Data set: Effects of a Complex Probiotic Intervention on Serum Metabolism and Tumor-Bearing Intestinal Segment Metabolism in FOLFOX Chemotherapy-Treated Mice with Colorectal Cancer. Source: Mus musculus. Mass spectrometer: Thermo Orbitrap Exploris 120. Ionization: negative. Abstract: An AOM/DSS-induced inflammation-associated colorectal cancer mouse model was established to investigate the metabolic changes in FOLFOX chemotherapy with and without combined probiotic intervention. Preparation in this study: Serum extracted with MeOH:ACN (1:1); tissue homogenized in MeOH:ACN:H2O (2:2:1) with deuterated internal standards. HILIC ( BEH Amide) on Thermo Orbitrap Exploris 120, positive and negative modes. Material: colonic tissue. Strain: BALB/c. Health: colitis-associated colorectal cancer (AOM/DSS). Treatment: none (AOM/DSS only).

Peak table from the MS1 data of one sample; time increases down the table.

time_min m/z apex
3.94 427.013 2.2e5
3.94 364.997 1.9e5
3.94 539.065 1.9e5
3.94 296.037 1.7e5
3.94 517.083 1.6e5
3.94 166.983 1.6e5
3.94 442.988 1.5e5
3.94 413.057 1.4e5
3.94 561.047 1.3e5
3.94 178.972 1.3e5
3.94 272.088 1.1e5
3.94 408.004 1.1e5
3.94 211.000 1.1e5
3.94 158.045 1.1e5
3.94 380.971 1.0e5
3.94 391.997 8.6e4
3.94 509.015 7.9e4
3.95 353.076 6.2e5
3.95 260.088 3.8e5
3.95 96.969 3.8e5
3.95 304.060 3.0e5
3.95 226.011 3.0e5
3.95 343.068 2.4e5
3.95 244.022 2.3e5
3.95 82.954 1.8e5
3.95 132.995 1.7e5
3.95 320.055 1.7e5
3.95 422.030 1.2e5
3.95 370.014 1.1e5
3.95 235.008 1.0e5
3.95 307.114 9.3e4
3.96 321.086 1.2e6
3.96 210.972 8.1e5
3.96 236.987 7.8e5
3.96 270.938 4.0e5
3.96 244.141 3.9e5
3.96 287.952 3.5e5
3.96 272.882 2.9e5
3.96 558.063 2.8e5
3.96 116.928 2.8e5
3.96 282.974 2.4e5
3.96 257.006 2.3e5
3.96 330.996 2.2e5
3.96 209.975 2.0e5
3.96 226.995 1.6e5
3.96 313.003 1.6e5
3.96 289.949 1.6e5
3.96 366.926 1.5e5
3.96 312.855 1.5e5
3.96 198.954 1.1e5
3.96 309.855 1.1e5
3.96 209.029 1.1e5
3.96 310.854 1.0e5
3.96 276.931 9.3e4
3.97 420.994 9.3e5
3.97 356.004 6.6e5
3.97 419.053 4.2e5
3.97 367.018 2.3e5
3.97 385.029 1.7e5
3.97 130.014 9.2e4
4.00 79.957 9.3e5
4.00 982.855 6.8e5
4.00 925.358 5.1e5
4.00 175.936 4.7e5
4.00 176.933 4.7e5
4.00 1041.349 4.6e5
4.00 974.342 4.4e5
4.00 810.364 4.3e5
4.00 198.918 4.2e5
4.00 916.845 4.1e5
4.00 198.927 4.0e5
4.00 965.828 4.0e5
4.00 850.835 4.0e5
4.00 276.875 3.6e5
4.00 294.889 3.5e5
4.00 620.847 3.4e5
4.00 138.970 2.9e5
4.00 178.912 2.7e5
4.00 918.843 2.6e5
4.00 801.851 2.3e5
4.00 1116.221 2.3e5
4.00 238.879 2.1e5
4.00 967.826 1.9e5
4.00 256.889 1.5e5
4.00 407.887 1.4e5
4.00 100.960 8.9e4
4.00 476.780 8.7e4
4.00 103.040 8.2e4
4.01 254.893 1.0e6
4.01 156.926 5.9e5
4.01 867.860 5.9e5
4.01 1097.847 5.8e5
4.01 505.854 4.6e5
4.01 390.860 3.1e5
4.01 870.340 2.1e5
4.01 927.840 1.7e5
4.01 197.921 1.5e5
4.01 196.911 1.5e5
4.01 312.880 1.4e5
4.01 1042.837 1.3e5
4.01 991.372 1.2e5
4.01 661.088 1.2e5
4.01 237.882 1.2e5
4.01 356.887 9.6e4
4.01 255.892 8.5e4
4.02 314.863 8.9e5
4.02 412.842 5.3e5
4.02 179.882 3.0e5
4.02 260.838 1.8e5
4.02 276.841 1.7e5
4.02 217.908 1.4e5
4.02 563.122 1.2e5
4.02 261.835 1.2e5
4.02 332.846 1.0e5
4.02 740.795 1.0e5
4.02 1035.321 8.7e4
4.04 259.838 1.3e6
4.04 434.826 9.0e5
4.04 218.904 8.8e5
4.04 450.799 7.6e5
4.04 330.839 6.5e5
4.04 330.850 6.0e5
4.04 239.991 5.3e5
4.04 338.852 4.5e5
4.04 606.072 3.6e5
4.04 316.871 2.9e5
4.04 428.817 2.3e5
4.04 234.879 1.9e5
4.04 220.938 1.9e5
4.04 368.805 1.9e5
4.04 434.811 1.9e5
4.04 452.796 1.6e5
4.04 396.824 1.6e5
4.04 218.913 1.6e5
4.04 466.771 1.5e5
4.04 374.842 1.1e5
4.04 414.837 1.1e5
4.04 275.020 1.0e5
4.05 196.885 8.1e5
4.05 592.729 4.7e5
4.05 576.755 4.1e5
4.05 224.980 3.8e5
4.05 488.754 3.6e5
4.05 570.747 3.1e5
4.05 458.802 2.9e5
4.05 474.776 2.8e5
4.05 354.827 2.7e5
4.05 178.950 1.5e5
4.05 197.884 1.1e5
4.05 254.948 9.4e4
4.05 369.037 7.9e4
4.06 238.890 5.3e5
4.06 218.944 3.6e5
4.06 288.986 3.6e5
4.06 118.942 3.5e5
4.06 260.872 3.1e5
4.06 178.962 2.8e5
4.06 253.914 2.6e5
4.06 358.839 2.5e5
4.06 276.846 2.5e5
4.06 226.995 2.3e5
4.06 330.891 2.2e5
4.06 254.910 2.0e5
4.06 254.864 1.8e5
4.06 563.970 1.8e5
4.06 328.885 1.2e5
4.06 354.972 8.7e4
4.07 444.021 1.1e6
4.07 266.957 8.8e5
4.07 251.958 7.3e5
4.07 110.985 5.7e5
4.07 153.990 5.2e5
4.07 200.944 5.1e5
4.07 312.854 4.5e5
4.07 270.924 3.5e5
4.07 310.853 2.9e5
4.07 550.974 2.9e5
4.07 181.937 2.9e5
4.07 306.856 2.6e5
4.07 337.033 2.5e5
4.07 466.003 2.5e5
4.07 216.918 2.3e5
4.07 208.937 2.2e5
4.07 314.945 1.9e5
4.07 311.855 1.8e5
4.07 196.894 1.8e5
4.07 308.854 1.4e5
4.07 251.979 1.3e5
4.07 402.027 1.3e5
4.07 539.959 1.3e5
4.07 384.983 1.2e5
4.07 260.953 1.1e5
4.07 561.942 9.5e4
4.07 210.910 9.1e4
4.07 238.900 8.6e4
4.07 585.953 8.0e4
4.08 415.061 7.8e5
4.08 453.007 7.6e5
4.08 313.003 5.1e5
4.08 420.009 4.6e5
